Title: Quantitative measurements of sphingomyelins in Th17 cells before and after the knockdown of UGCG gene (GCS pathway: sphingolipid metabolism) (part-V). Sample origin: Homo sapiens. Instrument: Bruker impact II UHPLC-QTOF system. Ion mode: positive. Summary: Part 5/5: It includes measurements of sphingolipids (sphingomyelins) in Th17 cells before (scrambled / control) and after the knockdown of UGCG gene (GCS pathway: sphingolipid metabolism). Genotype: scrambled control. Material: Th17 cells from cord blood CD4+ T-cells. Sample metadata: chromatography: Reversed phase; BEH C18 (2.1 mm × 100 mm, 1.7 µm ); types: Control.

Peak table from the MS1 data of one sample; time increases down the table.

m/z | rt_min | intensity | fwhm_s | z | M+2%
737.413 | 6.30 | 2.2e3 | 21 | - | -
814.513 | 6.30 | 2.1e3 | 5 | - | -
788.460 | 6.30 | 2.0e3 | 8 | 1 | 57
823.634 | 6.30 | 1.6e3 | 4 | - | -
866.474 | 6.30 | 1.6e3 | 8 | - | -
911.466 | 6.30 | 1.3e3 | 4 | - | -
805.545 | 6.30 | 1.2e3 | 6 | - | -
806.503 | 6.31 | 1.1e4 | 4 | 1 | 23
627.530 | 6.31 | 1.1e4 | 5 | 1 | -
719.598 | 6.31 | 5.2e3 | 2 | 1 | -
813.521 | 6.31 | 4.6e3 | 2 | - | -
864.473 | 6.31 | 2.9e3 | 7 | - | -
1072.294 | 6.31 | 1.6e3 | 4 | 1 | 94
563.535 | 6.31 | 1.6e3 | 3 | - | -
889.481 | 6.31 | 1.5e3 | 3 | - | -
936.508 | 6.31 | 1.2e3 | 5 | - | -
735.451 | 6.31 | 1.0e4 | 6 | 1 | 50
783.632 | 6.31 | 7.2e3 | 5 | 1 | 18
908.492 | 6.31 | 5.8e3 | 5 | 1 | -
892.292 | 6.31 | 4.1e3 | 4 | 1 | 64
828.486 | 6.31 | 2.3e3 | 4 | - | -
854.537 | 6.31 | 1.4e3 | 8 | - | -
924.471 | 6.31 | 1.2e3 | 3 | - | -
896.385 | 6.31 | 1.2e3 | 3 | - | -
852.452 | 6.32 | 4.2e3 | 4 | 1 | 69
944.550 | 6.32 | 4.0e3 | 5 | 1 | -
1097.999 | 6.32 | 3.6e3 | 3 | 1 | -
868.425 | 6.32 | 2.8e3 | 4 | 1 | 85
641.463 | 6.32 | 2.5e3 | 3 | - | -
746.620 | 6.32 | 2.4e3 | 5 | 1 | -
837.608 | 6.32 | 1.7e3 | 7 | - | -
894.389 | 6.32 | 1.6e3 | 3 | - | -
880.496 | 6.32 | 1.6e3 | 4 | - | -
739.413 | 6.32 | 1.3e3 | 24 | - | -
950.481 | 6.32 | 1.1e3 | 3 | - | -
331.266 | 6.32 | 1.1e3 | 8 | - | -
881.459 | 6.32 | 1.1e3 | 2 | - | -
768.397 | 6.33 | 4.8e3 | 22 | - | -
905.764 | 6.33 | 3.8e3 | 3 | 1 | -
600.437 | 6.33 | 3.5e3 | 4 | 1 | 48
